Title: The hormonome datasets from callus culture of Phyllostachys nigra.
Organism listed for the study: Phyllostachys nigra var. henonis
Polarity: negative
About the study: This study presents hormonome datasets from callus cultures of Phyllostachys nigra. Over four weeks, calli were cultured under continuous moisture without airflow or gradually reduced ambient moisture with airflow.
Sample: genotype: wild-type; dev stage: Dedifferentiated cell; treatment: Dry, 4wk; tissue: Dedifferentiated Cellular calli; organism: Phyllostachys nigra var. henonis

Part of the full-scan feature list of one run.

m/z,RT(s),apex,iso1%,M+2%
141.056,475,6.0e4,-,-
136.974,477,1.1e3,-,-
140.986,477,3.8e4,-,-
137.019,479,5.1e2,-,-
137.036,479,2.8e3,-,-
136.991,479,2.6e3,-,-
141.050,480,1.9e5,-,-
137.061,480,1.3e4,-,-
140.986,481,3.9e4,-,-
137.007,482,4.1e2,-,-
137.019,483,1.5e3,-,-
137.030,483,1.1e3,-,-
141.067,484,1.0e3,-,-
137.024,485,1.7e5,-,-
141.031,486,3.2e3,-,-
137.030,488,1.2e3,-,-
140.986,488,3.8e4,-,-
137.019,490,1.5e3,-,-
141.002,491,1.2e3,-,-
137.036,493,3.0e3,-,-
137.097,494,2.8e3,-,-
136.999,495,1.2e3,-,-
136.991,496,2.4e3,-,-
137.097,496,3.0e3,-,-
137.044,496,1.6e3,-,-
141.092,497,1.5e4,-,-
137.036,498,2.9e3,-,-
137.044,500,1.1e3,-,-
140.986,502,2.9e4,-,-
137.036,504,2.5e3,-,-
140.986,504,3.5e4,-,-
137.004,505,9.1e2,-,-
137.050,506,1.3e3,-,-
137.052,506,8.4e2,-,-
136.999,507,8.1e2,-,-
137.097,507,6.4e2,-,-
137.044,509,1.1e3,-,-
137.036,510,2.4e3,-,-
140.986,510,3.1e4,-,-
141.019,510,2.0e4,-,-
137.097,512,1.2e3,-,-
136.991,512,2.5e3,-,-
136.999,512,5.0e2,-,-
140.986,514,3.6e4,-,-
137.036,514,3.1e3,-,-
141.017,515,2.6e4,-,-
141.038,515,6.9e3,-,-
136.991,516,3.1e3,-,-
141.092,516,1.5e4,-,-
141.031,517,3.5e3,-,-
137.004,519,1.1e3,-,-
136.992,520,2.4e3,-,-
140.994,520,6.1e2,-,-
141.067,521,9.5e2,-,-
349.096,523,2.9e4,-,-
347.118,524,2.0e4,-,-
347.227,524,3.9e3,-,-
347.089,525,9.5e3,-,-
347.147,526,9.4e3,-,-
349.224,527,3.3e4,-,-
349.115,527,2.9e4,-,-
349.105,527,2.7e4,-,-
347.172,528,2.4e5,-,-
349.177,528,3.2e4,-,-
347.208,531,3.0e4,-,-
349.151,532,4.9e5,-,-
347.199,533,3.1e3,-,-
346.995,538,7.7e4,-,-
349.070,539,2.5e3,-,-
349.014,539,1.6e3,-,-
347.191,540,1.4e4,-,-
349.163,542,1.7e6,-,-
347.108,542,3.9e3,-,-
347.099,543,1.1e4,-,-
349.070,543,3.9e3,-,-
349.224,545,6.2e4,-,-
347.199,545,2.0e3,-,-
349.051,547,2.2e3,-,-
347.117,547,1.4e4,-,-
349.212,551,1.7e3,-,-
349.094,552,1.9e5,-,-
349.187,553,2.1e5,-,-
347.146,553,6.0e3,-,-
349.105,555,1.9e4,-,-
346.962,555,6.4e3,-,-
347.007,559,1.7e3,-,-
347.198,560,3.8e3,-,-
349.214,561,1.7e3,-,-
347.126,563,1.3e5,-,-
347.135,564,3.7e5,-,-
349.141,565,3.1e4,-,-
349.070,566,2.0e3,-,-
349.178,567,8.0e3,-,-
347.078,568,2.4e4,-,-
349.050,569,7.6e3,-,-
174.049,573,1.4e3,-,-
174.078,573,9.6e2,-,-
179.083,574,2.7e3,-,-
179.108,575,2.7e3,-,-
179.088,577,4.8e4,-,-
